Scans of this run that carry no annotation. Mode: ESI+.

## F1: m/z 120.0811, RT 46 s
> 30 %: 120.0813. 10–30 %: 93.0641.

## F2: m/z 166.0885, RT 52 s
> 30 %: 120.0807 166.0864. ≤ 10 %: 121.0831 131.0447 149.0583.

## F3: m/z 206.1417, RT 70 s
> 30 %: 188.0697 206.1397. ≤ 10 %: 118.0650 132.0807 144.0739 159.0939 170.0604 188.1292 189.0670 190.0781.

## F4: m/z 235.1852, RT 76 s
> 30 %: 86.0946 148.0074 199.0934 217.1052.

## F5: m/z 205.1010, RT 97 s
> 30 %: 188.0718 205.0979. 10–30 %: 146.0606. ≤ 10 %: 124.9965 141.0882 159.0922 177.0222 189.0782.

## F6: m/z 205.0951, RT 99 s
> 30 %: 188.0719. 10–30 %: 170.0623. ≤ 10 %: 145.0560 146.0592 160.0945 189.0714.

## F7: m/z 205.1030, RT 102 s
> 30 %: 188.0725. 10–30 %: 189.0739 205.1006. ≤ 10 %: 144.0816 146.0622 159.0974 187.1559.

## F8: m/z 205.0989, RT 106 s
> 30 %: 188.0707 205.0988. 10–30 %: 159.0952 189.0737. ≤ 10 %: 118.0621 144.0808 146.0616.

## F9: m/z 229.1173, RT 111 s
> 30 %: 118.0841 183.1142 229.1204. 10–30 %: 86.0947 116.0731 137.0592 138.0888 167.9783 204.9303 204.9673 210.1545.

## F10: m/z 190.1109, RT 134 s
> 30 %: 144.1023 190.1084. 10–30 %: 172.0992. ≤ 10 %: 171.0016 173.1022.

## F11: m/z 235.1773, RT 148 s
> 30 %: 235.1799. 10–30 %: 86.0997. ≤ 10 %: 192.9518 195.0656 210.9637 212.9538.

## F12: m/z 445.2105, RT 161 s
> 30 %: 265.1433. 10–30 %: 247.1345 266.1492. ≤ 10 %: 158.0773 175.0659 187.1119 193.0837 217.1203 229.1259 248.1357 283.1610.

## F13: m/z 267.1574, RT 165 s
> 30 %: 267.1590. 10–30 %: 85.0620 167.0400 191.0975 251.1864 261.0610. ≤ 10 %: 104.9805 151.0766 249.1096.

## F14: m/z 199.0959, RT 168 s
> 30 %: 176.0075 181.1233 181.1785 183.1899. 10–30 %: 183.0875.

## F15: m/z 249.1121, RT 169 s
> 30 %: 124.1180 184.9762 187.0708 188.0807 190.0985 203.0756 204.0760 208.9467 220.0935 231.1112. 10–30 %: 221.0466.

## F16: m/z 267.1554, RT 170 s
> 30 %: 249.1135. 10–30 %: 175.1129 182.0921 191.1077 217.0918 219.0941 221.1218 249.0202 249.1942 250.1241 251.2000. ≤ 10 %: 179.1430 185.0934 204.0794 250.0634 250.0852.

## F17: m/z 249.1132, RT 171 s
> 30 %: 249.1148. 10–30 %: 115.0775 117.0953 206.0905. ≤ 10 %: 193.0349 203.0691 222.0120.

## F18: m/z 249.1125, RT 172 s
> 30 %: 249.1138. 10–30 %: 86.0946 231.1038. ≤ 10 %: 107.0422 159.0782 171.0771 175.0754 204.0731 206.0930 207.0997 208.7762 233.1210.

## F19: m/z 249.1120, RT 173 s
> 30 %: 249.1142. ≤ 10 %: 112.0503 158.0733 159.0823 160.0861 171.0782 188.0736 189.1038 206.0899 208.1113 221.1194 231.1025 234.0923 241.0296.

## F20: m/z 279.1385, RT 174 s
> 30 %: 127.0457 149.0246 157.0229 161.0210 187.1140 199.0738 207.0315 211.0809 212.0906 213.0905 219.0439 225.0883 226.0905 230.9598 234.0600 237.0887 244.0307 263.0897. 10–30 %: 135.0768 168.0278 190.0748 236.9212 251.0896.

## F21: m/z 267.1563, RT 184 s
> 30 %: 267.1591. 10–30 %: 249.1131. ≤ 10 %: 134.0669 159.0831 163.0753 165.1333 176.0393 177.1691 187.0706 199.9588 204.0811 205.1291 208.1080 249.0752 249.1467 250.1174 251.1337 262.0470.

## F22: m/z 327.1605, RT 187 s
> 30 %: 137.0584 163.0766 295.1283 327.1642. 10–30 %: 91.0556 98.9757 99.0426 105.0685 121.0681 133.0650 153.1274 159.0768 164.0809 187.0848 210.0917 213.2621 263.1041 273.1685 283.1284 285.2860 301.1514. ≤ 10 %: 166.0479 325.1818.

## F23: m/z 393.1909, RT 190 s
> 30 %: 393.1917. 10–30 %: 149.0202 227.1210 244.9233 251.1042 256.9369 264.0652 267.9448 307.1202 345.1060 347.1941 376.0247.

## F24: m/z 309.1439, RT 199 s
> 30 %: 291.1349 309.1470. 10–30 %: 149.0592. ≤ 10 %: 97.1007 109.0611 177.0054 187.1037 197.1141 222.0030 237.1131 248.1557 251.1380 267.1034 273.1210 292.1328.

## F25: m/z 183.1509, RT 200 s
> 30 %: 156.1379 159.9728 183.1496. 10–30 %: 97.9439 138.9892 141.9583 157.1445 177.9751 178.9838. ≤ 10 %: 133.9485 160.9658.

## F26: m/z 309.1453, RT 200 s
> 30 %: 291.1348 309.1442. 10–30 %: 292.1362. ≤ 10 %: 121.0112 123.0467 123.0767 169.0880 171.0152 171.0573 171.1029 193.1493 251.1297 273.1194 275.0896 285.1230 291.2059 292.2643 307.1699 307.1965 307.2216 307.2602.

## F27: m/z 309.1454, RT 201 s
> 30 %: 291.1348 309.1452. 10–30 %: 292.1344. ≤ 10 %: 121.0413 127.0762 202.0345 233.1201 247.1421 273.1197.

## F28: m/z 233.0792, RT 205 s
> 30 %: 233.0806. 10–30 %: 86.0975.

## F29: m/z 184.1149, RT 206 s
> 30 %: 113.9623 161.0966 184.1125. 10–30 %: 79.0516 123.0424 123.0833 127.0975 144.0932 156.1404 162.0990 163.1134 179.0030. ≤ 10 %: 161.0689 180.0915.

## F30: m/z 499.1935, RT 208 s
> 30 %: 499.1994. 10–30 %: 151.0393 169.0505 186.0886 295.0800 313.0941 314.1025 343.0765. ≤ 10 %: 125.0581 156.0756 180.0755 181.0513 185.0774 187.0911 191.0336 225.1070 241.0639 273.1120 275.0973 296.0883 307.1061 324.1021 339.1405 386.0577 435.2068 485.1563 497.2689.

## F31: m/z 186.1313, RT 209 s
> 30 %: 163.1160 181.1256 186.1316. 10–30 %: 95.0124 127.0951 153.0860 164.1176. ≤ 10 %: 97.0229.

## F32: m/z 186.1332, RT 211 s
> 30 %: 163.1145 186.1342. 10–30 %: 95.0180 165.1275 170.1297 181.1248. ≤ 10 %: 121.0700 127.0895 145.1000 151.1097 164.1110 181.9482.

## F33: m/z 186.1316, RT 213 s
> 30 %: 89.0459 163.1147 164.1234 181.1236 186.1356. 10–30 %: 121.0642 145.1044 163.0898 165.1093 181.9412.

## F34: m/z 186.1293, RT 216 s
> 30 %: 163.1160 186.1321. 10–30 %: 121.0685 159.0072 164.1187 165.0265 181.1155. ≤ 10 %: 109.0972 127.0935 166.1286.

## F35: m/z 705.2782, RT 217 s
> 30 %: 181.0503. 10–30 %: 199.0616 343.1001 344.1136. ≤ 10 %: 174.0707 182.0524 325.0993 327.1597.

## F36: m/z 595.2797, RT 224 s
> 30 %: 283.1677 307.1704 308.1676 349.1827. 10–30 %: 107.0458 159.0835 173.0625 173.1012 189.1281 255.1388 295.1052 333.1896 350.1760 373.1814 379.1903 391.1883 463.2296. ≤ 10 %: 97.0354 115.0395 133.0457 161.1018 187.1212 192.0809 198.0690 204.0729 218.0751 223.1039 243.1050 249.1384 277.1543 283.0994 301.1766 320.1672 382.9644 505.2414 593.3431.

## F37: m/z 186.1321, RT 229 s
> 30 %: 163.1149 181.1233 186.1315. ≤ 10 %: 95.0154 127.1020 145.1055 164.1136 170.0637 182.1308.

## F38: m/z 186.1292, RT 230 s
> 30 %: 163.1147 181.1259 186.1310. 10–30 %: 127.0899. ≤ 10 %: 89.0432 145.1079 156.0432 164.1151.

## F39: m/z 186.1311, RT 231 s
> 30 %: 163.1162 181.1302 186.1303. 10–30 %: 164.1164. ≤ 10 %: 79.0204 83.0850 93.0324 129.0730 133.0992 145.1102 163.0847 165.0594.

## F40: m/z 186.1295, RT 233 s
> 30 %: 163.1155 186.1329. 10–30 %: 164.1157 181.1301. ≤ 10 %: 115.0558 117.9798 127.0989 145.1080 159.0067 163.0005 182.1237.

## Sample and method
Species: Homo sapiens
MS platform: maXis
Preparation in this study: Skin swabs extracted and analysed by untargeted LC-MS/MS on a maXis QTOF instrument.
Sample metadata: material: skin swab; clinical group: healthy
Title: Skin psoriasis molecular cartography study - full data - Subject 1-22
